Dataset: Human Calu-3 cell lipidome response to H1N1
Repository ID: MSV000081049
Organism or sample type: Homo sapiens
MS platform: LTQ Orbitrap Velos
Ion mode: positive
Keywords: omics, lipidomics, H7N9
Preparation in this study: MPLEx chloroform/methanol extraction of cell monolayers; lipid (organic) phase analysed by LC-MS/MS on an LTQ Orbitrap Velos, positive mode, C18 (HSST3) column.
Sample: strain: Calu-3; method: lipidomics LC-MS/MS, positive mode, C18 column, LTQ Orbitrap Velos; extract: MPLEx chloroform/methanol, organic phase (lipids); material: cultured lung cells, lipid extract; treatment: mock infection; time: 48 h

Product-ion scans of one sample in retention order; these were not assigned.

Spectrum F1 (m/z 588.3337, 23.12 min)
152.0049 [314] 219.1716 [254] 241.1533 [86] 370.1696 [562] 588.3336 [999]

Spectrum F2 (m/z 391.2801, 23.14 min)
113.0915 [276] 148.9862 [783] 167.0091 [162] 227.1789 [38] 251.0095 [552] 261.1268 [188] 265.0608 [45] 279.1991 [999] 305.3451 [35] 332.9951 [60] 349.2448 [49] 373.3759 [360]

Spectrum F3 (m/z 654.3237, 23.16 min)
151.9437 [54] 184.1321 [48] 219.1705 [72] 250.2282 [56] 265.3130 [57] 292.0619 [46] 293.3229 [46] 377.4527 [56] 388.2112 [64] 509.9837 [60] 525.1667 [332] 539.0068 [57] 581.2361 [999] 612.2894 [53] 637.3013 [273]

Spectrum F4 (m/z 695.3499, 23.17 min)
184.1400 [35] 185.1346 [44] 239.1991 [47] 285.1903 [33] 307.3829 [150] 309.2877 [35] 355.3003 [36] 443.2444 [45] 488.2695 [76] 546.4596 [67] 547.3707 [60] 558.4977 [92] 562.2504 [91] 577.4169 [94] 606.6631 [75] 610.4284 [999] 632.4630 [78] 634.1934 [42] 635.1709 [75] 637.2744 [74] 638.1235 [39] 641.4211 [34] 646.4296 [97] 659.3344 [55] 664.9145 [140] 673.1858 [149] 676.4144 [243] 677.4562 [665] 678.3223 [372] 686.9371 [143]

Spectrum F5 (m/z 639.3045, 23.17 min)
337.0198 [33] 338.0223 [33] 393.0813 [39] 394.0851 [78] 395.0861 [68] 526.1755 [167] 527.1785 [331] 582.2378 [222] 583.2406 [999] 639.3026 [144]

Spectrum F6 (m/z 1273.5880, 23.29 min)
525.2103 [132] 581.2329 [401] 637.3214 [999]

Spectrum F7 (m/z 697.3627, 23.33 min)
337.0195 [47] 393.0829 [103] 469.0965 [53] 525.1711 [369] 581.2352 [999] 637.2984 [215] 659.2788 [34]

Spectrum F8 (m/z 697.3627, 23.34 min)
448.2714 [221] 490.3086 [55] 503.7409 [110] 524.7802 [182] 555.9393 [99] 637.5292 [999] 659.3750 [262] 679.6169 [297]

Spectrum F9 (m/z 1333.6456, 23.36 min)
283.7546 [52] 306.2364 [144] 328.1237 [71] 369.2787 [140] 597.5754 [269] 625.1820 [98] 861.3596 [109] 872.8763 [104] 1034.3306 [64] 1049.9712 [206] 1077.4202 [177] 1094.5156 [95] 1104.1373 [92] 1107.9222 [61] 1115.4288 [60] 1199.0427 [175] 1219.4182 [226] 1268.8018 [999] 1276.5338 [124] 1288.8665 [346] 1311.4258 [69] 1315.1841 [292] 1315.8184 [116] 1325.8228 [200]

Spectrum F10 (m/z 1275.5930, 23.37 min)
525.1902 [92] 526.3882 [112] 527.2671 [65] 581.3003 [332] 582.2806 [346] 583.1300 [117] 637.4036 [666] 638.3699 [999] 639.3770 [519]

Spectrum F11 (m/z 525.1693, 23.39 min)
141.0687 [137] 159.0790 [63] 169.0745 [50] 175.0138 [37] 184.0716 [34] 227.0447 [116] 239.0446 [481] 240.0480 [49] 283.1068 [74] 295.1069 [48] 313.1171 [31] 337.0205 [228] 393.0832 [80] 413.0511 [217] 414.0548 [35] 469.1132 [999] 470.1162 [209] 525.1745 [951]

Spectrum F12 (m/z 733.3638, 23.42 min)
184.0528 [348] 328.3903 [195] 482.2018 [295] 548.4359 [563] 560.6147 [619] 606.5895 [369] 673.2184 [490] 674.0831 [505] 705.3218 [696] 715.7572 [233] 720.5690 [999]

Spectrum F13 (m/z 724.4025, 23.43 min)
190.1053 [88] 355.1842 [298] 364.4339 [999] 451.2833 [420] 520.4316 [319] 535.6415 [106] 558.1206 [420] 627.8842 [970] 678.7845 [414] 693.9000 [632] 706.3640 [312]

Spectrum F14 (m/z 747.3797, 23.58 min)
184.0972 [902] 254.2599 [252] 285.0615 [333] 316.6636 [80] 326.3810 [115] 331.7760 [321] 339.2665 [181] 374.3519 [209] 396.4705 [83] 399.4225 [249] 463.4900 [488] 466.5179 [186] 512.4610 [250] 517.0289 [368] 582.4360 [225] 585.5061 [443] 595.0562 [249] 599.0260 [206] 615.6431 [112] 629.2639 [94] 632.5723 [546] 648.7578 [147] 649.7384 [175] 659.2407 [942] 660.3555 [238] 662.3864 [999] 663.8823 [519] 696.3453 [136] 702.1387 [680] 704.6898 [535] 723.3003 [73] 729.7198 [401] 730.7590 [275] 734.5416 [72] 736.5012 [183] 738.8429 [718]

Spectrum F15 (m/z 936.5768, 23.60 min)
300.2649 [999] 372.7117 [32] 421.4526 [205] 436.0919 [83] 550.8148 [38] 584.5577 [31] 595.8668 [98] 654.4205 [250] 655.6541 [44] 662.3713 [145] 676.6476 [70] 743.4304 [41] 814.1617 [144] 864.6219 [79] 885.2352 [40] 917.9944 [325] 922.3059 [235]

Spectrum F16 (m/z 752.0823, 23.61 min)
114.0900 [164] 115.0741 [473] 125.0581 [58] 143.0685 [999] 171.0632 [216] 184.0712 [30] 222.1824 [42] 304.2595 [148] 469.0861 [30] 525.1546 [34] 647.0400 [76]

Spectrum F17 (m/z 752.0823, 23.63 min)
144.0537 [71] 164.1172 [103] 170.9924 [258] 184.1115 [189] 304.3216 [249] 309.1483 [76] 453.4608 [140] 458.1722 [90] 535.6534 [34] 582.2311 [76] 600.6986 [240] 623.2965 [106] 625.6444 [150] 641.0685 [133] 653.5736 [59] 661.4747 [141] 693.2977 [828] 694.1106 [140] 694.7407 [160] 697.1639 [999] 704.1375 [207] 705.6926 [191] 709.2903 [50] 716.4764 [153] 735.0942 [537]

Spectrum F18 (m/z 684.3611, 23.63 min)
149.0428 [91] 221.0815 [121] 225.0396 [109] 239.0931 [33] 285.0077 [46] 288.9229 [32] 299.0573 [47] 341.0142 [217] 355.0654 [275] 359.0243 [272] 400.9774 [43] 429.0828 [234] 525.1476 [60] 526.1833 [55] 527.1855 [37] 569.4008 [39] 582.2407 [313] 583.2413 [961] 638.3002 [123] 639.3032 [999]

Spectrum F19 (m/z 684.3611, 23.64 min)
185.1671 [63] 284.0304 [73] 321.0172 [59] 325.2332 [81] 342.9938 [32] 371.2553 [92] 422.9641 [31] 429.1878 [97] 433.1891 [43] 525.9921 [41] 560.7855 [247] 585.6438 [53] 639.1426 [999] 651.1381 [74]

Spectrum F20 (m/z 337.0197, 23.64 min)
98.9832 [24] 129.0685 [9] 131.0841 [9] 133.0034 [8] 141.0684 [70] 147.0789 [6] 151.0137 [108] 159.0787 [51] 163.0136 [188] 169.0740 [23] 175.0134 [107] 181.0239 [31] 184.9977 [7] 187.0133 [23] 209.0336 [8] 211.0492 [9] 221.0335 [10] 227.0441 [96] 236.9683 [10] 239.0439 [30] 254.9788 [22] 257.0544 [16] 307.0097 [13] 337.0197 [999]

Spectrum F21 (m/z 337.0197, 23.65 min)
83.0547 [431] 115.0458 [37] 130.9720 [43] 141.0636 [610] 151.0265 [103] 157.0522 [51] 159.1024 [336] 162.9850 [999] 174.9597 [333] 180.9210 [140] 193.0725 [62] 211.0355 [100] 220.9990 [159] 227.0265 [250] 239.0719 [517] 242.7676 [50] 254.9887 [313] 307.0046 [132] 319.2065 [40]

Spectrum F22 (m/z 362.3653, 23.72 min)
263.1319 [330] 268.2009 [999] 297.1063 [518] 344.4102 [948]

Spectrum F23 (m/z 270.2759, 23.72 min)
158.1521 [235] 229.9210 [11] 270.2761 [999]

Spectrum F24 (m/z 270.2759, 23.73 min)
158.1863 [999] 179.1339 [56] 182.0403 [66] 252.2679 [222] 253.2034 [69] 254.8384 [36]

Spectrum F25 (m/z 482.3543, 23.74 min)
104.1059 [999] 124.9985 [37] 184.0711 [185] 482.3542 [404]

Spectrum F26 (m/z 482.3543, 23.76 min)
125.1154 [145] 152.1174 [62] 158.9809 [72] 170.1802 [173] 173.0732 [262] 184.1979 [283] 189.1077 [86] 209.1624 [96] 227.0992 [140] 253.1319 [92] 258.1344 [92] 276.2473 [394] 289.1459 [143] 299.3103 [59] 338.4026 [116] 340.1154 [80] 368.6626 [211] 397.0484 [161] 405.2568 [207] 420.0945 [185] 421.2523 [495] 423.4258 [271] 436.0953 [285] 438.0487 [234] 446.3904 [129] 455.4383 [129] 463.8681 [180] 464.4851 [999] 465.2207 [327] 471.9940 [45]

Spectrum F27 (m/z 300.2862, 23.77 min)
100.8498 [47] 240.2073 [30] 270.2529 [828] 282.3019 [999] 284.9516 [49] 290.0149 [36]

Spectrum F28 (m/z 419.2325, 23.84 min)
117.0356 [258] 193.0495 [159] 219.1414 [54] 221.0871 [468] 275.0417 [35] 297.1377 [999] 323.1811 [34] 401.2960 [51]

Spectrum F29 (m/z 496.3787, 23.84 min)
104.1059 [999] 124.9984 [35] 133.0844 [158] 177.1099 [35] 184.0710 [208] 283.1714 [31]

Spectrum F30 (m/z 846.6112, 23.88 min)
564.3865 [46] 659.6042 [32] 661.6361 [999] 662.5908 [39] 687.8103 [47] 745.5704 [32] 759.6045 [125] 786.4656 [34] 787.6013 [65] 803.2621 [45] 810.1719 [38] 815.6331 [34] 828.6699 [100] 829.5757 [116]

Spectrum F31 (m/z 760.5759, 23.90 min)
184.0043 [999] 283.0492 [33] 504.1276 [32] 505.1925 [56] 547.4037 [57] 575.6542 [133] 606.6614 [69] 675.3798 [114] 677.3906 [85] 742.5569 [104] 743.5914 [100]

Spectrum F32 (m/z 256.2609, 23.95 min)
83.0646 [102] 88.0818 [139] 95.0301 [34] 99.9875 [73] 102.1095 [124] 125.0390 [66] 130.1240 [59] 151.1880 [100] 166.0307 [81] 172.0663 [66] 181.0843 [80] 185.1114 [59] 186.1440 [36] 192.1565 [44] 195.0285 [34] 198.1758 [58] 199.1922 [44] 200.0871 [141] 210.1644 [84] 214.2334 [45] 228.0706 [96] 229.2409 [47] 238.2361 [999] 239.1892 [336] 240.0914 [72]

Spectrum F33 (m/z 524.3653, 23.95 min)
104.1059 [267] 184.0711 [999] 506.3542 [50] 524.3650 [110]

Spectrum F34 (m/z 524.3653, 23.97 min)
184.0044 [521] 317.2790 [31] 469.1307 [476] 506.3716 [999]

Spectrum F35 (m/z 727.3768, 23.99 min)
628.5611 [34] 629.6848 [39] 666.4403 [33] 667.5004 [95] 669.3016 [999] 683.1653 [31] 691.6237 [35] 708.6023 [35] 709.4080 [100] 710.4321 [79]

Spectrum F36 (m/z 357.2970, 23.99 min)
91.0532 [51] 95.0844 [221] 97.0999 [61] 101.0585 [194] 103.0534 [36] 104.0694 [70] 105.0324 [49] 109.0998 [165] 115.0376 [573] 117.0671 [36] 118.8624 [28] 123.1153 [93] 132.1561 [27] 137.1308 [43] 145.0995 [36] 167.0834 [58] 223.0733 [49] 227.9224 [338] 233.9241 [31] 237.9173 [79] 239.2334 [61] 255.1352 [85] 267.9641 [217] 273.1686 [27] 273.2265 [30] 276.8099 [73] 279.1325 [46] 285.0091 [42] 286.8094 [43] 287.0030 [130] 296.2903 [207] 316.8540 [785] 326.8493 [201] 339.2586 [36] 357.2960 [999]

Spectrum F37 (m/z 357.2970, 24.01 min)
95.0940 [38] 101.0721 [172] 110.0816 [37] 136.8965 [41] 145.8299 [45] 157.1102 [96] 169.1685 [70] 195.1464 [246] 221.2774 [42] 229.2876 [51] 239.2991 [123] 245.2416 [170] 255.2849 [191] 257.2990 [211] 269.0422 [201] 296.3696 [376] 301.2969 [138] 311.2251 [67] 314.1188 [156] 329.2149 [373] 339.2102 [619] 357.2981 [999]

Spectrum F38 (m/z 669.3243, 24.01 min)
181.0236 [174] 189.0282 [34] 245.0906 [67] 283.1059 [107] 313.1159 [280] 339.1674 [30] 369.1779 [999] 383.1938 [33] 501.1385 [41] 557.1986 [534] 613.2604 [935] 669.3221 [413]

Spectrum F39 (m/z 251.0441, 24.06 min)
111.1178 [51] 117.1325 [107] 123.0687 [70] 173.1000 [33] 175.0847 [363] 177.1422 [37] 181.1429 [30] 191.1897 [35] 193.0816 [75] 205.1634 [79] 233.1490 [999]

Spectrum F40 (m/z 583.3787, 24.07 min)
219.1714 [999] 338.0227 [37] 339.0246 [41] 393.0813 [33] 394.0845 [72] 395.0861 [77] 471.1169 [56] 526.1764 [73] 527.1788 [289]
